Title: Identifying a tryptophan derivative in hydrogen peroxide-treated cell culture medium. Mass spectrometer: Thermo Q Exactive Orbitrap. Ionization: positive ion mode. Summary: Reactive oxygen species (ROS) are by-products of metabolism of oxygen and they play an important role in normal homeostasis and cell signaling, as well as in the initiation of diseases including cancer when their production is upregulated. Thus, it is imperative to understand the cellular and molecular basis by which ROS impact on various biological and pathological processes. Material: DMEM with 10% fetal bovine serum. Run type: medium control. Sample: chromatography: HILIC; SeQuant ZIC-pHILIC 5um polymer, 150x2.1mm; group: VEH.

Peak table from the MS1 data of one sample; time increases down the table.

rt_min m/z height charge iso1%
24.65 740.814 6.2e4 - -
24.65 100.531 5.3e4 - -
24.65 527.100 4.9e4 - -
24.65 81.342 4.5e4 - -
24.65 919.736 4.5e4 - -
24.65 78.268 3.5e4 - -
24.69 801.312 3.2e5 2 116
24.69 948.765 2.9e5 - -
24.69 698.766 2.9e5 - -
24.69 764.738 2.7e5 - -
24.69 413.859 1.5e5 - -
24.69 319.002 1.4e5 - -
24.69 910.719 1.3e5 - -
24.69 954.683 1.3e5 - -
24.69 340.994 1.2e5 - -
24.69 678.783 1.0e5 - -
24.69 381.033 9.3e4 - -
24.69 793.765 8.6e4 - -
24.69 820.819 7.4e4 - -
24.69 976.665 7.3e4 - -
24.69 371.881 6.8e4 - -
24.69 795.736 5.3e4 - -
24.69 422.890 4.4e4 - -
24.69 210.942 3.9e4 - -
24.69 487.056 3.9e4 - -
24.72 979.765 3.1e5 - -
24.72 665.819 3.0e5 - -
24.72 844.775 2.8e5 - -
24.72 499.827 2.6e5 - -
24.72 885.294 2.3e5 2 121
24.72 812.302 2.3e5 - -
24.72 656.801 2.0e5 - -
24.72 854.294 2.0e5 2 60
24.72 625.787 1.7e5 - -
24.72 622.356 1.7e5 2 97
24.72 644.338 1.7e5 - -
24.72 874.302 1.6e5 - -
24.72 863.813 1.6e5 1 59
24.72 297.010 1.6e5 - -
24.72 687.800 1.6e5 - -
24.72 398.884 1.5e5 - -
24.72 455.863 1.4e5 - -
24.72 958.284 1.2e5 2 67
24.72 907.777 1.2e5 - -
24.72 762.764 9.3e4 - -
24.72 572.819 9.2e4 - -
24.72 529.356 9.1e4 - -
24.72 700.765 9.1e4 - -
24.72 908.747 8.6e4 - -
24.72 835.755 8.4e4 - -
24.72 949.265 8.3e4 - -
24.72 848.719 7.8e4 - -
24.72 697.821 7.7e4 - -
24.72 918.266 7.6e4 - -
24.72 815.747 7.5e4 - -
24.72 739.312 7.3e4 - -
24.72 866.731 7.2e4 - -
24.72 628.325 7.1e4 - -
24.72 403.027 7.1e4 - -
24.72 251.943 7.1e4 - -
24.72 128.548 7.0e4 - -
24.72 519.824 6.5e4 - -
24.72 888.737 4.8e4 - -
24.72 88.358 4.5e4 - -
24.72 214.939 4.0e4 - -
24.72 402.738 3.9e4 - -
24.76 623.828 3.6e5 - -
24.76 528.886 3.5e5 - -
24.76 320.903 3.0e5 - -
24.76 298.921 3.0e5 - -
24.76 748.330 2.8e5 - -
24.76 104.009 2.6e5 - -
24.76 633.348 2.6e5 - -
24.76 497.854 2.5e5 - -
24.76 274.825 2.4e5 - -
24.76 927.285 2.4e5 2 56
24.76 634.819 1.9e5 - -
24.76 550.837 1.8e5 - -
24.76 969.275 1.6e5 - -
24.76 832.312 1.6e5 2 57
24.76 729.791 1.5e5 - -
24.76 296.823 1.5e5 - -
24.76 625.801 1.5e5 - -
24.76 235.113 1.4e5 - -
24.76 602.348 1.4e5 - -
24.76 980.266 1.3e5 - -
24.76 169.065 1.2e5 - -
24.76 340.766 1.1e5 - -
24.76 360.921 1.1e5 - -
24.76 950.737 1.1e5 - -
24.76 823.293 1.0e5 2 131
24.76 678.768 9.9e4 - -
24.76 904.803 8.7e4 - -
24.76 275.939 8.2e4 - -
24.76 317.915 7.8e4 - -
24.76 624.329 7.3e4 - -
24.76 253.931 7.3e4 - -
24.76 877.746 6.9e4 - -
24.76 128.552 6.8e4 - -
24.76 461.630 6.7e4 - -
24.76 226.196 6.0e4 - -
24.76 129.357 6.0e4 - -
24.76 186.939 5.2e4 - -
24.76 548.629 4.7e4 - -
24.76 212.879 4.2e4 - -
24.76 101.647 4.1e4 - -
24.76 540.347 4.0e4 - -
24.79 517.864 2.8e5 - -
24.79 359.921 2.3e5 - -
24.79 466.854 2.1e5 - -
24.79 718.832 1.8e5 - -
24.79 102.974 1.3e5 - -
24.79 790.821 1.2e5 - -
24.79 813.774 1.1e5 - -
24.79 580.365 1.1e5 - -
24.79 699.795 9.1e4 - -
24.79 185.114 8.3e4 - -
24.79 444.872 8.2e4 - -
24.79 253.962 7.6e4 - -
24.79 129.056 7.2e4 - -
24.79 689.773 6.8e4 - -
24.79 152.948 5.5e4 - -
24.79 433.881 5.4e4 - -
24.79 157.081 5.2e4 - -
24.79 129.360 5.0e4 - -
24.82 190.953 1.9e5 - -
24.82 645.809 1.8e5 - -
24.82 475.872 1.6e5 - -
24.82 844.305 6.6e4 - -
24.82 186.938 5.0e4 - -
24.82 461.623 4.9e4 - -
24.82 464.698 3.9e4 - -
24.87 128.974 5.8e4 - -
24.87 518.366 5.3e4 - -
24.87 125.082 4.9e4 - -
24.87 319.894 4.4e4 - -
24.87 86.097 4.0e4 - -
24.89 168.986 3.0e5 - -
24.89 234.984 2.7e5 - -
24.89 274.994 1.3e5 - -
24.89 297.012 8.6e4 - -
24.89 128.977 6.2e4 - -
24.89 374.856 6.0e4 - -
24.89 347.670 5.8e4 - -
24.89 270.884 5.7e4 - -
24.89 157.082 3.3e4 - -
24.89 208.883 2.9e4 - -
24.91 510.850 4.0e4 - -
24.91 123.055 3.3e4 - -
24.91 176.091 3.2e4 - -
24.93 168.906 3.5e5 - -
24.93 129.034 1.4e5 - -
24.93 318.794 1.2e5 - -
24.93 312.906 8.1e4 - -
24.93 358.879 7.0e4 - -
24.93 414.849 3.7e4 - -
24.93 334.873 3.3e4 - -
24.95 212.032 2.6e5 - -
24.95 129.006 1.3e5 - -
24.95 378.878 6.0e4 - -
24.95 226.904 5.0e4 - -
24.95 290.883 4.5e4 - -
24.95 187.944 2.7e4 - -
24.97 310.876 5.5e4 - -
24.99 256.058 1.3e5 - -
24.99 166.974 9.9e4 - -
24.99 226.936 8.6e4 - -
24.99 308.885 7.2e4 - -
24.99 235.080 6.2e4 - -
24.99 136.062 4.8e4 - -
24.99 444.850 3.6e4 - -
24.99 405.198 3.5e4 - -
24.99 199.169 3.3e4 - -
24.99 74.108 3.0e4 - -
25.01 252.915 5.9e4 - -
25.01 145.985 5.8e4 - -
25.01 286.927 5.2e4 - -
25.01 356.896 4.2e4 - -
25.01 147.983 2.9e4 - -
25.01 396.864 2.8e4 - -
25.03 250.932 4.7e4 - -
25.05 168.907 1.6e5 - -
25.05 234.853 1.3e5 - -
25.05 203.955 8.6e4 - -
25.05 204.912 7.7e4 - -
25.05 206.943 7.3e4 - -
25.05 136.950 5.6e4 - -
25.05 139.050 5.1e4 - -
25.05 236.072 3.4e4 - -
25.05 103.956 3.4e4 - -
25.05 186.911 2.7e4 - -
25.05 184.961 2.6e4 - -
25.08 202.921 2.4e5 - -
25.08 186.943 1.8e5 - -
25.08 601.286 6.2e4 1 24
25.08 175.119 5.1e4 - -
25.08 164.930 3.8e4 - -
25.08 122.096 3.0e4 - -
25.08 258.936 2.7e4 - -
25.08 188.941 2.6e4 - -
25.10 162.929 1.6e5 - -
25.12 120.972 1.3e5 1 13
25.12 180.963 1.1e5 - -
25.12 212.150 3.5e4 - -
25.14 140.971 2.6e5 - -
25.14 112.980 4.9e4 - -
25.14 142.938 4.9e4 - -
25.14 142.005 2.9e4 - -
25.16 142.948 2.8e4 - -
25.18 137.984 1.1e5 - -
25.18 124.041 3.7e4 - -
25.22 122.006 1.1e5 - -
25.22 96.958 7.7e4 - -
25.29 139.050 5.0e4 - -
25.32 212.151 4.3e4 - -
25.34 406.188 8.0e4 2 31
25.34 166.064 2.8e4 - -
25.36 139.050 5.2e4 - -
25.36 198.000 4.4e4 - -
25.41 86.909 3.1e4 - -
25.43 141.051 2.3e5 - -
25.43 250.891 1.9e5 - -
25.43 120.024 8.9e4 - -
25.43 84.912 7.8e4 - -
25.43 290.883 7.2e4 - -
25.43 124.041 6.3e4 - -
25.43 334.873 5.1e4 - -
25.43 284.866 3.2e4 - -
25.43 396.873 3.1e4 - -
25.43 356.855 2.8e4 - -
25.45 184.920 2.4e5 - -
25.45 312.891 5.7e4 - -
25.45 218.895 5.4e4 - -
25.45 202.917 4.2e4 - -
25.45 116.002 3.9e4 - -
25.48 306.857 4.7e4 - -
25.48 212.038 4.6e4 - -
25.48 328.865 4.4e4 - -
25.48 350.847 3.2e4 - -
25.48 180.894 2.9e4 - -
25.50 266.865 1.6e5 - -
25.50 178.903 4.0e4 - -
25.53 200.893 2.2e5 - -
25.53 322.831 3.9e4 - -
25.53 212.040 3.8e4 - -
25.53 366.821 2.9e4 - -
25.53 428.821 2.7e4 - -
25.55 282.839 1.7e5 - -
25.55 344.839 5.8e4 - -
25.55 382.795 3.8e4 - -
25.55 338.805 3.6e4 - -
25.55 444.795 3.6e4 - -
25.55 284.837 3.0e4 - -
25.57 606.752 3.2e4 - -
25.62 252.048 6.9e4 - -
25.67 176.917 1.4e5 - -
25.70 94.913 1.8e5 - -
25.70 137.980 5.5e4 - -
25.72 176.833 1.5e5 - -
25.72 251.053 1.2e5 1 8
25.72 414.742 1.0e5 - -
25.72 94.879 4.7e4 - -
25.72 362.811 4.5e4 - -
25.72 160.865 3.9e4 - -
25.72 176.746 3.9e4 - -
25.72 560.725 3.4e4 - -
25.72 94.980 3.4e4 - -
25.72 178.831 3.2e4 - -
25.72 336.810 2.9e4 - -
25.72 740.653 2.7e4 1 44
25.72 96.911 2.6e4 - -
25.75 194.876 1.9e5 1 5
25.75 198.922 1.2e5 - -
25.75 460.769 7.9e4 - -
25.75 140.917 6.5e4 - -
25.75 422.813 4.0e4 - -
25.75 372.751 3.5e4 - -
25.75 198.898 3.5e4 - -
25.75 624.723 3.1e4 - -
25.75 216.908 2.6e4 - -
25.75 578.697 2.6e4 - -
25.77 180.871 2.5e5 - -
25.77 234.839 1.8e5 - -
25.77 172.919 1.1e5 - -
25.77 160.938 5.0e4 - -
25.77 212.841 4.3e4 - -
25.77 262.855 4.3e4 - -
25.77 178.916 4.3e4 - -
25.77 236.863 2.8e4 - -
25.79 243.980 2.5e5 1 5
25.79 260.857 2.1e5 - -
25.79 316.785 2.0e5 - -
25.79 360.813 1.7e5 - -
25.79 476.743 1.7e5 1 5
25.79 438.787 1.5e5 - -
25.79 79.990 1.3e5 - -
25.79 538.743 1.1e5 - -
25.79 238.875 1.1e5 - -
25.79 638.699 1.1e5 - -
25.79 250.842 1.0e5 - -
25.79 218.865 1.0e5 - -
25.79 234.865 8.4e4 - -
25.79 288.006 6.7e4 - -
25.79 440.785 6.5e4 - -
25.79 576.699 6.2e4 - -
25.79 354.779 5.9e4 - -
25.79 676.655 5.4e4 - -
25.79 318.783 3.1e4 - -
25.79 678.653 3.0e4 - -
25.79 280.827 2.9e4 - -
25.79 356.777 2.9e4 - -
25.79 452.698 2.9e4 - -
25.81 738.655 3.9e4 - -
25.81 232.040 2.9e4 - -
25.83 94.913 2.1e5 - -
25.83 176.832 1.8e5 - -
25.83 370.753 9.5e4 - -
25.83 152.920 7.5e4 1 18
25.83 640.698 5.6e4 - -
25.83 540.741 4.6e4 - -
25.83 416.740 4.2e4 - -
25.83 178.829 4.0e4 - -
25.83 332.788 3.9e4 - -
25.85 252.048 7.9e4 - -
25.85 98.926 7.1e4 - -
25.85 622.726 6.5e4 - -
25.85 322.857 6.4e4 - -
25.85 398.769 6.0e4 - -
25.85 254.864 5.7e4 - -
25.85 174.886 3.7e4 - -
25.85 96.911 3.3e4 - -
25.85 96.934 2.7e4 - -
25.87 80.954 1.3e5 - -
25.87 300.811 1.0e5 - -
25.87 122.946 5.7e4 - -
25.87 522.769 4.6e4 - -
25.87 266.865 3.6e4 - -
25.87 124.041 3.5e4 - -
25.87 660.682 3.5e4 - -
25.87 462.767 2.7e4 - -
25.90 94.947 1.6e5 - -
25.90 176.919 1.2e5 - -
25.90 112.932 5.9e4 - -
25.90 212.152 3.4e4 - -
25.90 178.917 2.7e4 - -
25.92 94.947 1.5e5 - -
25.92 153.957 6.0e4 - -
25.94 252.048 7.5e4 - -
25.96 94.913 1.4e5 - -
26.03 124.041 5.1e4 - -
26.03 139.050 4.3e4 - -
26.08 338.805 3.2e4 - -
26.10 212.150 4.6e4 - -
26.14 218.891 4.5e4 - -
26.14 316.815 2.9e4 - -
26.17 234.869 5.6e4 - -
26.17 322.831 2.7e4 - -
26.19 139.050 5.1e4 - -
26.19 178.903 5.0e4 - -
26.19 146.925 3.7e4 - -
26.19 196.868 3.3e4 - -
26.21 266.865 6.3e4 - -
26.26 202.918 5.4e4 - -
26.33 218.895 6.6e4 - -
26.33 184.920 6.5e4 - -
26.33 250.891 4.3e4 - -
26.33 180.894 3.2e4 - -
26.35 252.049 3.9e4 - -
26.35 284.867 2.6e4 - -
26.44 212.151 5.7e4 - -
26.44 209.068 5.3e4 - -
26.54 124.041 8.5e4 - -
26.56 139.050 5.9e4 - -
26.70 235.912 5.1e4 - -
26.79 234.917 4.1e4 - -
26.86 359.239 2.6e4 - -
26.95 212.038 6.1e4 - -
26.97 124.041 7.2e4 - -
27.16 213.094 2.6e4 - -
27.20 212.039 6.2e4 - -
27.46 124.041 9.0e4 - -
27.50 233.914 5.7e4 - -
27.67 124.041 8.4e4 - -
28.13 124.041 9.2e4 - -
28.38 124.041 9.7e4 - -
28.50 212.038 6.9e4 - -
28.61 82.014 2.7e4 - -
28.77 212.150 6.8e4 - -
28.98 124.041 1.0e5 - -
29.00 213.094 2.8e4 - -
29.05 124.041 9.3e4 - -
29.26 212.038 7.3e4 - -
29.28 124.041 7.8e4 - -
29.30 212.150 7.0e4 - -
29.47 213.094 2.9e4 - -
29.51 124.041 8.3e4 - -
29.51 212.152 7.1e4 - -
29.74 124.041 9.3e4 - -
